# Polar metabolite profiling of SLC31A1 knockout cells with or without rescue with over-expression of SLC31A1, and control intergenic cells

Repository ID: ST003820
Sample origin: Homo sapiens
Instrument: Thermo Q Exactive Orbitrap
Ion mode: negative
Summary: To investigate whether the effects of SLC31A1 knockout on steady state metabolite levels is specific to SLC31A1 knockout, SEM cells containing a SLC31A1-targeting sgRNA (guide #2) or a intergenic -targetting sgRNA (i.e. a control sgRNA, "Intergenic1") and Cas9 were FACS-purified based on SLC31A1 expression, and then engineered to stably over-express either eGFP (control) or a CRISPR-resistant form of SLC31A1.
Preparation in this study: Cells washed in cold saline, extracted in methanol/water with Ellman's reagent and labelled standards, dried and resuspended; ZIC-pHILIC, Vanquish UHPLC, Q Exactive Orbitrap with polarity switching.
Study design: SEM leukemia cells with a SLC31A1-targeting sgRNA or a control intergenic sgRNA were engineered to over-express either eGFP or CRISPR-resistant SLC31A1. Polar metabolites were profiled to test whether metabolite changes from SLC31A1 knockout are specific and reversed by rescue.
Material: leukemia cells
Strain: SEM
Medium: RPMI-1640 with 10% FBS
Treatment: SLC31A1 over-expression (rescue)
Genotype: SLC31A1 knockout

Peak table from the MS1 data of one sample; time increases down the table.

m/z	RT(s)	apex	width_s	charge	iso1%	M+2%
235.170	113	8.0e5	8	-	-	-
422.765	113	7.2e5	14	-	-	-
482.756	113	7.1e5	14	-	-	-
236.484	113	7.0e5	5	-	-	-
316.949	113	6.8e5	8	-	-	-
294.117	113	4.7e5	11	-	-	-
251.166	113	4.6e5	5	-	-	-
251.483	114	8.1e5	11	-	-	-
583.931	114	5.5e5	8	-	-	-
486.941	114	5.3e5	14	-	-	-
551.957	114	2.4e6	12	1	27	-
526.259	114	1.4e6	17	-	-	-
205.160	114	1.3e6	16	-	-	-
332.975	114	1.1e6	7	-	-	-
394.025	114	9.9e5	9	-	-	-
257.176	114	9.0e5	7	-	-	-
193.123	114	8.9e5	8	-	-	-
226.034	114	7.8e5	4	-	-	-
386.074	114	6.0e5	8	-	-	-
435.252	114	5.4e5	14	-	-	-
478.258	114	4.5e5	6	-	-	-
585.928	114	3.4e5	6	-	-	-
500.279	116	9.3e5	14	-	-	-
257.982	116	2.4e6	23	-	-	-
185.155	116	2.1e6	11	-	-	-
742.541	116	2.0e6	36	-	-	-
354.102	116	1.6e6	10	1	31	-
584.358	116	1.5e6	16	1	45	-
556.326	116	1.4e6	13	-	-	-
794.555	116	1.3e6	17	1	35	-
269.140	116	9.1e5	9	-	-	-
356.118	116	8.2e5	9	-	-	-
83.025	116	8.1e5	110	-	-	-
582.343	116	7.2e5	16	-	-	-
338.071	116	6.8e5	7	-	-	-
836.543	116	6.8e5	6	-	-	-
478.295	116	6.4e5	8	-	-	-
282.208	116	6.0e5	7	-	-	-
786.530	116	5.6e5	13	-	-	-
239.096	116	4.3e5	5	-	-	-
483.260	116	4.2e5	6	-	-	-
267.160	116	3.9e5	3	-	-	-
481.314	116	3.9e5	3	-	-	-
622.373	116	3.9e5	10	-	-	-
299.027	116	3.9e5	3	-	-	-
481.750	116	3.8e5	6	-	-	-
536.506	116	3.8e5	10	-	-	-
581.933	116	3.2e5	8	-	-	-
281.151	116	3.2e5	8	-	-	-
456.975	117	3.1e6	12	1	25	42
575.996	117	1.3e6	10	1	38	46
499.101	117	7.7e5	9	-	-	-
639.900	118	3.3e6	10	1	23	9
848.603	118	3.2e6	36	1	33	-
498.290	118	3.0e6	13	1	37	-
349.978	118	2.5e6	9	-	-	-
350.985	118	2.4e6	11	1	15	-
503.974	118	2.4e6	11	1	33	44
744.556	118	2.1e6	77	-	-	-
376.974	118	1.1e6	10	1	24	-
868.571	118	9.9e5	16	-	-	-
219.175	118	6.2e5	8	-	-	-
776.558	118	6.1e5	10	-	-	-
579.936	118	6.1e5	8	-	-	-
507.254	118	5.5e5	8	-	-	-
422.014	118	5.5e5	6	-	-	-
253.145	118	5.2e5	8	-	-	-
507.293	118	4.3e5	6	-	-	-
527.262	118	4.1e5	9	-	-	-
281.059	118	3.5e5	6	-	-	-
579.287	118	3.4e5	11	-	-	-
261.059	118	3.3e5	6	-	-	-
524.278	118	3.3e5	5	-	-	-
240.007	119	6.2e5	7	-	-	-
317.183	119	4.6e5	9	-	-	-
757.096	119	1.5e6	8	1	32	-
515.992	119	1.4e6	8	1	21	-
332.984	119	1.3e6	10	1	28	35
272.039	119	1.2e6	8	-	-	-
166.040	119	1.1e6	8	-	-	-
262.064	119	9.8e5	10	-	-	-
149.010	119	9.7e5	8	-	-	-
768.555	119	7.1e5	16	-	-	-
409.237	119	6.2e5	18	-	-	-
194.082	119	5.7e5	8	-	-	-
238.054	119	5.7e5	5	-	-	-
557.330	119	5.1e5	11	-	-	-
227.038	119	5.0e5	9	-	-	-
765.528	119	3.9e5	11	-	-	-
316.029	119	3.6e5	6	-	-	-
690.437	119	3.2e5	5	-	-	-
264.061	119	3.1e5	6	-	-	-
155.108	121	9.5e5	13	-	-	-
355.074	121	9.0e5	7	1	20	-
421.943	121	8.3e5	6	-	-	-
745.560	121	7.9e5	67	-	-	-
115.051	121	7.4e5	17	-	-	-
443.202	121	6.5e5	10	-	-	-
475.228	121	6.2e5	13	-	-	-
135.945	121	5.3e5	16	-	-	-
774.545	121	5.3e5	13	-	-	-
460.175	121	5.1e5	11	-	-	-
483.170	121	5.1e5	8	-	-	-
485.086	121	5.0e5	8	-	-	-
305.147	121	4.8e5	9	-	-	-
288.994	121	4.4e5	6	-	-	-
282.044	121	4.1e5	8	-	-	-
221.082	121	4.1e5	8	-	-	-
130.931	121	3.9e5	13	-	-	-
158.061	121	3.3e5	8	-	-	-
167.108	121	3.3e5	14	-	-	-
470.255	121	3.3e5	8	-	-	-
591.945	122	2.5e6	10	1	27	17
354.962	122	1.9e6	8	-	-	-
391.196	122	1.1e6	8	-	-	-
667.192	122	7.0e5	6	1	46	-
359.169	122	2.4e6	10	1	19	-
747.039	122	1.7e6	8	-	-	-
214.009	122	1.7e6	8	-	-	-
229.959	122	1.5e6	11	-	-	-
177.092	122	1.1e6	10	-	-	-
202.145	122	1.1e6	10	-	-	-
149.097	122	1.0e6	13	-	-	-
575.950	122	1.0e6	10	-	-	-
74.007	122	9.4e5	6	-	-	-
389.180	122	9.3e5	10	-	-	-
167.038	122	8.6e5	10	-	-	-
117.035	122	8.3e5	8	-	-	-
255.114	122	8.3e5	11	-	-	-
201.113	122	8.2e5	10	-	-	-
356.959	122	8.2e5	8	-	-	-
417.075	122	7.5e5	7	-	-	-
471.070	122	6.6e5	10	-	-	-
171.060	122	6.1e5	8	-	-	-
301.011	122	6.0e5	7	-	-	-
173.118	122	5.7e5	11	-	-	-
395.020	122	5.5e5	11	-	-	-
193.048	122	5.3e5	6	-	-	-
185.118	122	5.3e5	10	-	-	-
226.181	122	5.2e5	16	-	-	-
635.212	122	3.4e5	6	-	-	-
657.135	124	1.0e6	6	1	30	-
318.968	124	6.9e5	8	-	-	-
379.196	124	3.5e5	9	-	-	-
232.013	124	3.3e5	6	-	-	-
249.047	124	1.4e6	7	-	-	-
232.044	124	1.1e6	6	-	-	-
297.055	124	8.5e5	7	-	-	-
240.161	124	7.4e5	8	-	-	-
153.092	124	6.6e5	11	-	-	-
362.958	124	6.1e5	8	-	-	-
751.549	124	5.9e5	21	-	-	-
200.998	124	5.5e5	94	-	-	-
303.948	124	5.4e5	8	-	-	-
647.077	124	4.9e5	6	-	-	-
250.055	124	4.4e5	8	-	-	-
356.171	124	4.3e5	16	-	-	-
320.071	124	3.4e5	6	-	-	-
869.573	124	3.2e5	6	-	-	-
344.027	125	2.8e6	7	1	13	8
463.229	125	6.6e5	10	-	-	-
283.192	125	6.2e5	10	-	-	-
278.007	125	4.0e5	8	-	-	-
448.308	126	2.8e6	9	1	28	-
307.113	126	9.9e5	7	-	-	-
225.008	126	8.8e5	8	-	-	-
141.092	126	8.3e5	8	-	-	-
214.018	126	7.7e5	6	-	-	-
465.019	126	7.3e5	6	-	-	-
517.990	126	6.6e5	14	1	29	39
515.234	126	4.3e5	6	-	-	-
187.134	126	4.0e5	8	-	-	-
114.936	126	4.0e5	38	-	-	-
547.261	126	3.9e5	11	-	-	-
168.984	126	3.9e5	10	-	-	-
592.071	126	3.6e5	6	-	-	-
692.034	126	3.6e5	5	-	-	-
110.991	126	3.4e5	8	-	-	-
413.065	127	2.7e6	6	1	22	7
420.144	127	6.3e5	7	-	-	-
489.026	127	4.1e5	8	-	-	-
268.029	127	3.9e6	6	1	14	-
136.041	127	3.3e6	6	-	-	-
393.982	127	3.2e6	7	1	19	-
171.103	127	2.0e6	10	-	-	-
182.038	127	1.6e6	10	-	-	-
431.202	127	1.2e6	10	-	-	-
190.051	127	1.1e6	8	-	-	-
366.063	127	1.0e6	6	1	32	-
154.006	127	8.8e5	8	-	-	-
213.023	127	8.1e5	6	-	-	-
322.073	127	7.4e5	6	-	-	-
260.050	127	7.3e5	5	-	-	-
350.102	127	7.1e5	5	-	-	-
289.932	127	7.1e5	5	-	-	-
122.991	127	6.6e5	10	-	-	-
151.113	127	6.6e5	8	-	-	-
254.698	127	6.5e5	8	-	-	-
188.104	127	6.3e5	11	-	-	-
449.049	127	5.8e5	13	-	-	-
271.979	127	5.7e5	8	-	-	-
349.991	127	5.4e5	6	-	-	-
514.286	127	5.4e5	6	-	-	-
304.040	127	5.3e5	5	-	-	-
263.991	127	5.0e5	5	-	-	-
268.065	127	5.0e5	6	-	-	-
184.035	127	4.2e5	8	-	-	-
301.166	127	3.9e5	6	-	-	-
535.261	127	3.9e5	8	-	-	-
321.002	127	3.7e5	7	-	-	-
429.186	127	3.6e5	6	-	-	-
438.992	127	3.6e5	10	-	-	-
521.995	127	3.4e5	8	-	-	-
581.092	127	3.4e5	3	-	-	-
195.103	127	3.3e5	6	-	-	-
297.895	127	3.3e5	5	-	-	-
272.137	127	3.2e5	11	-	-	-
187.084	127	3.1e5	10	-	-	-
561.970	128	1.2e6	8	1	23	-
295.898	128	9.3e5	8	-	-	-
231.110	128	9.0e5	5	-	-	-
503.235	128	6.6e5	6	-	-	-
399.050	128	5.4e5	6	-	-	-
241.085	128	4.1e5	5	-	-	-
233.039	128	4.0e5	6	-	-	-
399.176	128	3.8e5	8	-	-	-
408.144	128	3.5e5	6	-	-	-
239.105	128	3.3e5	5	-	-	-
315.143	129	2.8e6	6	1	11	-
237.125	129	2.0e6	14	1	16	-
487.127	129	1.5e6	6	1	23	-
347.169	129	1.5e6	6	1	17	-
387.175	129	1.3e6	6	-	-	-
611.085	129	1.2e6	8	1	32	-
443.039	129	1.1e6	6	1	17	8
228.161	129	1.0e6	5	-	-	-
419.202	129	9.6e5	7	1	11	-
529.998	129	9.2e5	6	1	33	-
199.084	129	8.9e5	13	-	-	-
157.087	129	8.2e5	6	-	-	-
617.258	129	7.4e5	5	1	18	-
246.034	129	7.4e5	9	-	-	-
492.019	129	7.1e5	4	-	-	-
271.116	129	5.8e5	8	-	-	-
355.149	129	5.6e5	6	-	-	-
380.112	129	5.5e5	4	-	-	-
681.044	129	5.1e5	4	-	-	-
547.026	129	4.9e5	6	-	-	-
689.291	129	4.9e5	6	-	-	-
127.077	129	4.6e5	8	-	-	-
183.103	129	4.6e5	8	-	-	-
159.103	129	4.3e5	10	-	-	-
285.127	129	4.2e5	5	-	-	-
303.143	129	4.0e5	8	-	-	-
381.092	129	3.6e5	5	-	-	-
145.087	129	3.6e5	6	-	-	-
435.033	129	3.6e5	14	-	-	-
476.171	129	3.4e5	6	-	-	-
459.208	129	3.3e5	11	-	-	-
417.186	129	3.2e5	5	-	-	-
471.208	129	3.2e5	5	-	-	-
489.200	130	2.9e6	6	1	16	-
501.200	130	2.8e6	8	-	-	-
571.159	130	1.8e6	6	1	17	-
526.167	130	1.5e6	5	1	41	-
559.159	130	1.5e6	6	1	33	-
536.045	130	8.4e5	6	-	-	-
241.145	130	7.8e5	6	-	-	-
466.086	130	6.8e5	9	-	-	-
643.192	130	4.6e5	7	-	-	-
464.302	130	3.5e5	4	-	-	-
548.011	130	3.4e5	11	-	-	-
605.259	130	3.3e5	5	-	-	-
334.051	130	3.1e5	12	-	-	-
132.057	130	3.7e6	6	-	-	-
145.052	130	2.8e6	6	-	-	-
171.068	130	2.4e6	6	-	-	-
131.036	130	1.9e6	6	-	-	-
121.052	130	1.8e6	6	-	-	-
157.052	130	1.8e6	6	-	-	-
130.041	130	1.4e6	6	-	-	-
159.068	130	1.4e6	6	-	-	-
175.063	130	1.3e6	6	-	-	-
148.052	130	1.3e6	6	-	-	-
133.052	130	1.3e6	5	-	-	-
118.041	130	1.2e6	6	-	-	-
163.063	130	1.1e6	6	-	-	-
134.036	130	1.1e6	6	-	-	-
116.929	130	1.0e6	54	-	-	-
147.068	130	1.0e6	6	-	-	-
198.079	130	8.8e5	6	-	-	-
136.052	130	7.3e5	8	-	-	-
120.057	130	7.3e5	13	-	-	-
202.073	130	7.2e5	5	-	-	-
172.063	130	6.9e5	5	-	-	-
210.078	130	6.5e5	6	-	-	-
122.036	130	5.9e5	8	-	-	-
228.089	130	5.8e5	4	-	-	-
178.984	130	5.3e5	6	-	-	-
237.090	130	5.2e5	5	-	-	-
283.116	130	4.9e5	7	-	-	-
185.083	130	4.9e5	5	-	-	-
105.046	130	4.7e5	10	-	-	-
95.025	130	4.2e5	10	-	-	-
81.046	130	4.1e5	14	-	-	-
410.165	130	4.0e5	5	-	-	-
398.165	130	3.7e5	3	-	-	-
232.019	130	3.5e5	5	-	-	-
362.994	130	3.4e5	18	-	-	-
573.232	132	1.4e6	7	1	20	4
561.232	132	6.2e5	8	-	-	-
645.265	132	3.9e5	8	-	-	-
646.987	132	1.1e6	14	1	33	17
135.056	132	1.0e6	34	-	-	-
487.184	132	6.4e5	11	-	-	-
149.994	132	4.1e5	13	-	-	-
187.007	134	9.2e5	13	-	-	-
577.027	134	7.0e5	13	1	31	22
149.061	134	3.1e5	8	-	-	-
194.906	135	7.8e5	24	-	-	-
123.010	135	5.7e5	6	-	-	-
148.988	135	4.1e5	16	-	-	-
398.995	135	3.9e5	11	-	-	-
105.960	135	3.4e5	10	-	-	-
548.996	137	1.2e6	12	1	30	-
199.009	137	5.0e5	6	-	-	-
154.022	137	4.8e5	14	-	-	-
207.012	137	4.3e5	18	-	-	-
225.967	137	3.7e5	8	-	-	-
377.013	138	1.4e6	11	1	12	-
182.046	140	1.3e6	21	1	18	-
123.010	140	6.5e5	6	-	-	-
166.015	140	5.3e5	77	-	-	-
445.174	140	5.1e5	11	-	-	-
128.993	142	2.2e6	18	-	-	-
93.035	142	6.1e5	13	-	-	-
156.013	142	5.8e5	19	-	-	-
127.999	142	5.4e5	14	-	-	-
125.988	145	3.7e6	16	1	10	36
197.012	145	2.5e6	16	1	11	-
123.010	145	9.4e5	5	-	-	-
141.983	145	5.5e5	14	-	-	-
222.991	145	3.6e5	5	-	-	-
168.013	145	3.2e5	26	-	-	-
222.993	145	3.2e5	5	-	-	-
872.601	145	3.1e5	27	-	-	-
209.990	146	1.6e6	18	-	-	-
115.051	146	1.5e6	16	-	-	-
178.984	146	1.0e6	16	-	-	-
199.007	148	9.5e5	18	-	-	-
232.925	148	8.6e5	4	-	-	-
213.964	148	8.6e5	13	-	-	-
116.907	150	3.7e6	8	-	-	-
148.987	150	7.7e5	14	-	-	-
527.132	150	4.8e5	16	-	-	-
180.999	150	3.2e5	6	-	-	-
91.022	151	2.9e6	6	-	-	-
396.948	151	3.3e5	5	-	-	-
203.002	151	3.3e5	11	-	-	-
172.991	153	2.6e6	11	1	6	-
160.897	153	1.7e6	14	-	-	-
162.894	153	1.6e6	14	-	-	-
120.901	153	1.3e6	14	-	-	-
151.040	153	7.6e5	14	-	-	-
164.891	153	5.7e5	14	-	-	-
137.024	153	5.0e5	19	-	-	-
193.016	153	4.5e5	19	-	-	-
179.056	153	3.5e5	19	-	-	-
443.100	154	6.2e5	23	-	-	-
384.887	154	6.2e5	10	-	-	-
222.991	154	5.5e5	5	-	-	-
386.884	154	4.8e5	13	-	-	-
323.909	154	3.7e5	16	-	-	-
482.254	154	3.3e5	4	-	-	-
171.012	156	2.6e6	14	-	-	-
178.984	156	1.5e6	13	-	-	-
179.000	156	1.2e6	13	-	-	-
120.009	156	1.2e6	80	-	-	-
148.988	156	9.4e5	11	-	-	-
515.132	156	6.5e5	31	-	-	-
193.016	156	5.7e5	11	-	-	-
149.991	156	4.2e5	62	-	-	-
151.001	156	3.9e5	24	-	-	-
74.991	156	3.6e5	13	-	-	-
422.069	157	5.3e5	5	-	-	-
179.991	158	1.4e6	81	-	-	-
132.057	158	1.4e6	6	-	-	-
171.067	158	1.3e6	6	-	-	-
123.010	158	1.1e6	6	-	-	-
145.052	158	9.3e5	8	-	-	-
131.036	158	8.9e5	6	-	-	-
157.052	158	8.6e5	8	-	-	-
148.052	158	8.2e5	6	-	-	-
121.052	158	7.7e5	6	-	-	-
370.869	158	7.1e5	4	-	-	-
221.022	158	6.9e5	44	-	-	-
383.057	158	6.8e5	4	-	-	-
343.149	158	6.7e5	36	-	-	-
134.036	158	6.4e5	6	-	-	-
222.973	158	6.2e5	6	-	-	-
